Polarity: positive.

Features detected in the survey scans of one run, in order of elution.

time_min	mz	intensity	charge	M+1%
4.00	541.143	2.6e4	-	-
4.00	533.329	2.6e4	-	-
4.00	890.882	2.0e4	-	-
4.00	672.673	2.0e4	-	-
4.00	532.742	1.9e4	-	-
4.00	875.544	1.9e4	-	-
4.00	661.669	1.7e4	-	-
4.00	889.884	1.7e4	-	-
4.00	673.915	1.6e4	-	-
4.00	542.737	1.6e4	-	-
4.00	663.402	1.5e4	-	-
4.00	875.881	1.4e4	-	-
4.00	656.913	1.2e4	-	-
4.00	876.859	1.0e4	3	120
4.00	881.702	7.4e3	-	-
4.00	530.326	7.2e3	-	-
4.00	977.029	6.6e3	-	-
4.01	673.415	5.1e4	-	-
4.01	542.338	4.7e4	-	-
4.01	671.923	4.2e4	2	103
4.01	673.162	4.0e4	2	91
4.01	542.135	3.8e4	-	-
4.01	541.550	2.7e4	-	-
4.01	674.655	2.3e4	-	-
4.01	674.406	1.5e4	-	-
4.01	891.538	1.4e4	3	104
4.01	881.590	1.0e4	-	-
4.01	775.131	9.8e3	-	-
4.01	788.895	6.5e3	-	-
4.02	551.142	6.5e4	-	-
4.02	684.420	5.3e4	-	-
4.02	550.153	5.0e4	-	-
4.02	550.941	4.9e4	-	-
4.02	682.931	4.5e4	2	103
4.02	551.345	4.5e4	-	-
4.02	552.136	4.0e4	-	-
4.02	684.174	4.0e4	2	100
4.02	550.350	3.6e4	-	-
4.02	549.953	3.5e4	-	-
4.02	551.935	2.8e4	-	-
4.02	685.663	2.4e4	-	-
4.02	683.680	2.3e4	-	-
4.02	836.131	2.1e4	-	-
4.02	904.561	2.1e4	3	151
4.02	685.413	1.9e4	2	105
4.02	906.547	1.8e4	-	-
4.02	546.947	1.5e4	-	-
4.02	547.534	1.5e4	-	-
4.02	906.888	1.4e4	-	-
4.02	550.550	1.3e4	-	-
4.02	546.545	1.3e4	-	-
4.02	761.589	1.1e4	-	-
4.02	552.917	1.0e4	-	-
4.02	679.181	9.4e3	-	-
4.02	678.669	9.3e3	-	-
4.02	552.539	7.2e3	-	-
4.03	559.159	5.7e4	-	-
4.03	560.942	5.6e4	-	-
4.03	693.938	5.4e4	2	118
4.03	558.757	5.1e4	-	-
4.03	695.676	4.6e4	-	-
4.03	560.741	4.4e4	-	-
4.03	694.689	3.2e4	-	-
4.03	696.670	3.1e4	-	-
4.03	556.542	2.7e4	1	53
4.03	919.233	2.7e4	3	167
4.03	559.357	2.6e4	-	-
4.03	921.552	2.3e4	1	29
4.03	920.891	2.2e4	-	-
4.03	689.931	1.9e4	-	-
4.03	882.582	1.8e4	-	-
4.03	690.894	1.8e4	-	-
4.03	555.755	1.6e4	-	-
4.03	550.743	9.9e3	-	-
4.03	564.922	8.9e3	-	-
4.03	569.547	6.1e4	-	-
4.03	706.183	5.9e4	2	102
4.03	569.948	5.3e4	-	-
4.03	569.157	4.4e4	-	-
4.03	933.909	3.6e4	3	164
4.03	565.347	3.4e4	1	48
4.03	564.355	3.3e4	-	-
4.03	706.934	2.7e4	-	-
4.03	565.145	2.6e4	-	-
4.03	707.427	2.6e4	2	96
4.03	935.563	2.5e4	3	140
4.03	700.938	2.5e4	-	-
4.03	570.529	1.7e4	-	-
4.03	570.930	1.7e4	-	-
4.03	934.376	1.6e4	-	-
4.03	569.352	1.4e4	-	-
4.03	992.714	1.2e4	-	-
4.03	573.730	1.2e4	-	-
4.03	700.683	1.2e4	2	117
4.03	571.130	1.1e4	-	-
4.03	708.909	1.1e4	-	-
4.03	570.328	1.0e4	-	-
4.03	692.418	1.0e4	-	-
4.03	681.413	9.1e3	-	-
4.04	577.958	5.4e4	-	-
4.04	573.362	3.6e4	-	-
4.04	568.164	3.2e4	-	-
4.04	573.951	3.1e4	-	-
4.04	573.158	3.1e4	-	-
4.04	574.353	3.0e4	-	-
4.04	570.740	2.6e4	-	-
4.04	565.550	2.4e4	-	-
4.04	572.960	2.4e4	-	-
4.04	564.556	2.4e4	-	-
4.04	568.355	1.6e4	-	-
4.04	582.532	1.5e4	-	-
4.04	559.551	1.4e4	-	-
4.04	834.447	1.3e4	-	-
4.04	711.689	1.3e4	-	-
4.04	579.133	1.3e4	-	-
4.04	575.931	8.3e3	-	-
4.04	255.942	8.0e3	-	-
4.04	709.158	7.5e3	-	-
4.04	717.188	6.5e4	2	104
4.04	948.586	4.6e4	3	121
4.04	718.684	4.2e4	-	-
4.04	717.941	4.0e4	2	82
4.04	950.238	3.4e4	3	138
4.04	582.751	3.4e4	-	-
4.04	578.952	3.2e4	-	-
4.04	586.964	2.5e4	-	-
4.04	711.943	2.1e4	-	-
4.04	581.535	1.4e4	-	-
4.04	562.946	1.3e4	-	-
4.04	719.670	1.3e4	-	-
4.04	719.914	1.3e4	-	-
4.04	580.331	1.1e4	-	-
4.04	583.534	1.1e4	-	-
4.04	579.932	1.1e4	-	-
4.04	951.897	1.1e4	3	150
4.04	255.945	8.6e3	-	-
4.05	581.968	6.1e4	-	-
4.05	727.709	5.2e4	-	-
4.05	582.956	5.0e4	-	-
4.05	729.689	4.8e4	-	-
4.05	963.264	4.8e4	3	179
4.05	582.167	4.2e4	-	-
4.05	574.156	4.1e4	-	-
4.05	964.916	3.9e4	3	142
4.05	581.766	3.5e4	-	-
4.05	729.435	3.3e4	2	107
4.05	587.758	3.2e4	-	-
4.05	722.947	3.0e4	2	88
4.05	577.160	2.7e4	-	-
4.05	588.539	2.3e4	-	-
4.05	582.366	2.0e4	-	-
4.05	966.569	1.8e4	-	-
4.05	591.336	1.8e4	1	59
4.05	722.692	1.6e4	-	-
4.05	571.952	1.3e4	-	-
4.05	724.168	1.3e4	-	-
4.05	588.736	1.2e4	-	-
4.05	489.626	1.0e4	-	-
4.05	703.427	8.5e3	-	-
4.05	979.922	6.4e4	-	-
4.05	591.764	5.8e4	1	53
4.05	977.940	5.7e4	3	157
4.05	738.715	5.5e4	-	-
4.05	980.256	4.8e4	-	-
4.05	739.952	4.1e4	2	94
4.05	590.570	3.2e4	-	-
4.05	588.136	3.1e4	-	-
4.05	597.342	2.8e4	-	-
4.05	980.589	2.7e4	-	-
4.05	575.150	2.6e4	-	-
4.05	607.368	2.3e4	-	-
4.05	981.578	2.1e4	-	-
4.05	600.142	1.7e4	-	-
4.05	730.922	1.7e4	-	-
4.05	741.198	1.7e4	-	-
4.05	597.542	1.6e4	-	-
4.05	580.754	1.5e4	-	-
4.05	587.937	1.4e4	-	-
4.05	968.556	1.4e4	-	-
4.05	733.698	1.3e4	2	133
4.05	601.144	1.2e4	-	-
4.06	590.770	6.0e4	-	-
4.06	740.695	4.8e4	-	-
4.06	591.963	4.2e4	-	-
4.06	597.155	4.0e4	-	-
4.06	604.573	3.6e4	-	-
4.06	585.967	3.1e4	-	-
4.06	580.557	2.8e4	-	-
4.06	616.370	2.6e4	-	-
4.06	584.163	2.5e4	-	-
4.06	608.947	2.0e4	1	61
4.06	743.182	1.8e4	-	-
4.06	596.742	1.7e4	-	-
4.06	599.144	1.6e4	-	-
4.06	597.942	1.6e4	-	-
4.06	741.927	1.5e4	-	-
4.06	598.943	1.4e4	-	-
4.06	747.435	1.2e4	-	-
4.06	593.742	1.2e4	-	-
4.06	498.809	1.1e4	-	-
4.06	594.578	6.5e4	-	-
4.06	992.613	5.5e4	3	169
4.06	751.702	5.2e4	-	-
4.06	994.266	4.9e4	3	122
4.06	600.366	4.6e4	-	-
4.06	600.768	4.4e4	-	-
4.06	605.962	4.2e4	-	-
4.06	751.453	4.0e4	2	106
4.06	744.956	3.0e4	-	-
4.06	506.313	2.7e4	-	-
4.06	507.142	2.6e4	-	-
4.06	589.360	2.5e4	-	-
4.06	617.753	2.3e4	-	-
4.06	506.972	2.2e4	-	-
4.06	616.560	2.1e4	-	-
4.06	601.344	2.0e4	-	-
4.06	752.203	1.9e4	-	-
4.06	745.212	1.8e4	-	-
4.06	504.307	1.8e4	-	-
4.06	606.347	1.8e4	-	-
4.06	507.803	1.7e4	-	-
4.06	752.935	1.7e4	-	-
4.06	996.586	1.4e4	-	-
4.06	754.438	1.4e4	-	-
4.06	752.684	1.4e4	-	-
4.06	606.745	1.3e4	-	-
4.07	614.177	5.3e4	-	-
4.07	609.572	5.1e4	-	-
4.07	613.377	4.3e4	-	-
4.07	608.177	4.3e4	-	-
4.07	513.657	4.2e4	-	-
4.07	598.165	3.5e4	-	-
4.07	514.310	3.2e4	3	109
4.07	755.963	2.9e4	-	-
4.07	511.646	2.6e4	-	-
4.07	606.147	2.6e4	-	-
4.07	510.817	2.4e4	3	61
4.07	510.643	2.4e4	3	74
4.07	765.193	2.2e4	2	72
4.07	506.148	2.2e4	-	-
4.07	763.947	2.1e4	-	-
4.07	765.444	2.0e4	-	-
4.07	605.546	2.0e4	-	-
4.07	615.153	1.8e4	-	-
4.07	514.142	1.8e4	-	-
4.07	507.976	1.7e4	-	-
4.07	602.544	1.1e4	-	-
4.07	762.709	6.6e4	-	-
4.07	614.767	5.0e4	-	-
4.07	612.383	4.5e4	-	-
4.07	622.185	4.4e4	-	-
4.07	773.464	4.4e4	2	105
4.07	514.480	4.3e4	-	-
4.07	603.576	4.2e4	-	-
4.07	762.962	3.7e4	-	-
4.07	513.486	3.3e4	3	90
4.07	625.558	3.2e4	-	-
4.07	623.758	3.2e4	-	-
4.07	522.813	3.0e4	-	-
4.07	601.770	2.8e4	-	-
4.07	515.311	2.6e4	3	59
4.07	776.452	2.1e4	-	-
4.07	521.325	2.0e4	-	-
4.07	615.555	1.9e4	-	-
4.07	623.957	1.6e4	-	-
4.07	505.974	1.5e4	-	-
4.07	736.443	1.5e4	-	-
4.07	763.692	1.3e4	2	104
4.08	520.990	6.3e4	-	-
4.08	622.982	6.0e4	-	-
4.08	521.821	5.9e4	-	-
4.08	773.717	5.5e4	-	-
4.08	521.653	5.3e4	-	-
4.08	520.824	4.9e4	3	113
4.08	518.154	4.8e4	1	52
4.08	618.383	4.7e4	-	-
4.08	522.646	4.6e4	-	-
4.08	623.359	4.4e4	-	-
4.08	527.672	3.8e4	-	-
4.08	606.969	3.7e4	-	-
4.08	610.574	3.3e4	-	-
4.08	632.162	3.2e4	-	-
4.08	517.985	3.2e4	-	-
4.08	626.562	2.9e4	-	-
4.08	520.167	2.8e4	-	-
4.08	634.167	2.6e4	-	-
4.08	607.172	2.5e4	-	-
4.08	618.957	2.5e4	-	-
4.08	627.558	1.9e4	-	-
4.08	624.161	1.5e4	-	-
4.08	528.988	6.6e4	3	84
4.08	770.988	6.5e4	-	-
4.08	627.184	6.1e4	-	-
4.08	626.983	5.9e4	-	-
4.08	631.785	5.8e4	-	-
4.08	784.719	5.5e4	-	-
4.08	525.490	5.3e4	-	-
4.08	783.979	5.1e4	2	89
4.08	527.509	5.0e4	-	-
4.08	529.989	4.7e4	-	-
4.08	615.777	4.6e4	-	-
4.08	621.187	4.4e4	-	-
4.08	525.322	4.4e4	3	107
4.08	619.381	3.8e4	-	-
4.08	784.962	3.8e4	-	-
4.08	520.651	3.3e4	-	-
4.08	632.563	3.1e4	-	-
4.08	615.974	2.7e4	-	-
4.08	634.365	2.7e4	-	-
4.08	526.487	2.5e4	-	-
4.08	526.654	2.5e4	-	-
4.08	624.981	2.5e4	-	-
4.08	632.764	2.5e4	-	-
4.08	525.006	2.4e4	-	-
4.08	636.367	2.1e4	-	-
4.08	524.504	2.1e4	-	-
4.08	758.459	2.0e4	-	-
4.08	787.206	1.8e4	-	-
4.08	519.647	1.6e4	-	-
4.08	533.302	1.6e4	-	-
4.09	532.662	6.2e4	3	97
4.09	629.995	5.4e4	-	-
4.09	635.989	5.2e4	-	-
4.09	534.840	4.6e4	-	-
4.09	534.669	4.5e4	-	-
4.09	795.727	4.5e4	-	-
4.09	533.658	4.4e4	-	-
4.09	532.011	4.4e4	-	-
4.09	628.187	4.2e4	-	-
4.09	640.969	3.9e4	1	46
4.09	529.818	3.3e4	-	-
4.09	648.600	3.2e4	-	-
4.09	641.368	3.1e4	-	-
4.09	624.782	3.1e4	-	-
4.09	788.985	2.7e4	-	-
4.09	533.486	2.6e4	-	-
4.09	644.170	2.5e4	-	-
4.09	525.148	2.5e4	-	-
4.09	651.394	2.4e4	-	-
4.09	798.469	2.1e4	-	-
4.09	640.767	2.0e4	-	-
4.09	637.167	1.6e4	-	-
4.09	637.364	1.5e4	-	-
4.09	804.752	6.0e4	-	-
4.09	804.004	5.7e4	-	-
4.09	638.800	5.7e4	-	-
4.09	644.794	5.6e4	-	-
4.09	543.336	5.4e4	-	-
4.09	542.018	5.2e4	2	99
4.09	627.983	5.2e4	-	-
4.09	806.731	4.7e4	-	-
4.09	805.993	4.4e4	-	-
4.09	636.992	4.1e4	-	-
4.09	536.157	4.1e4	-	-
4.09	795.969	3.9e4	-	-
4.09	537.658	3.1e4	-	-
4.09	645.370	2.9e4	-	-
4.09	641.570	2.5e4	-	-
4.09	652.976	2.4e4	-	-
4.09	547.814	2.3e4	-	-
4.09	714.435	1.5e4	-	-
4.09	531.656	1.4e4	-	-
4.10	653.400	6.3e4	1	66
4.10	816.248	6.3e4	2	128
4.10	540.000	6.2e4	-	-
4.10	636.789	5.9e4	-	-
4.10	815.010	5.8e4	-	-
4.10	658.201	5.6e4	-	-
4.10	657.404	5.3e4	-	-
4.10	539.514	4.7e4	-	-
4.10	653.603	4.4e4	-	-
4.10	647.603	4.4e4	-	-
4.10	816.997	4.4e4	-	-
4.10	551.829	4.3e4	3	151
4.10	546.843	4.2e4	-	-
4.10	645.796	3.9e4	-	-
4.10	547.022	3.7e4	-	-
4.10	806.483	3.3e4	2	104
4.10	650.173	3.0e4	-	-
4.10	658.379	3.0e4	-	-
4.10	535.333	2.9e4	-	-
4.10	545.311	2.7e4	-	-
4.10	555.315	2.7e4	-	-
4.10	650.375	2.7e4	-	-
4.10	661.783	2.4e4	-	-
4.10	660.782	2.3e4	-	-
4.10	552.315	2.1e4	-	-
4.10	541.810	1.9e4	-	-
4.10	558.176	6.0e4	-	-
4.10	548.163	5.7e4	2	55
4.10	826.013	5.6e4	2	153
4.10	548.335	5.3e4	3	60
4.10	551.665	5.1e4	3	138
4.10	549.164	4.6e4	-	-
4.10	542.667	4.4e4	-	-
4.10	817.745	4.2e4	-	-
4.10	828.741	4.1e4	-	-
4.10	658.580	4.0e4	-	-
4.10	642.189	3.8e4	-	-
4.10	658.980	3.2e4	-	-
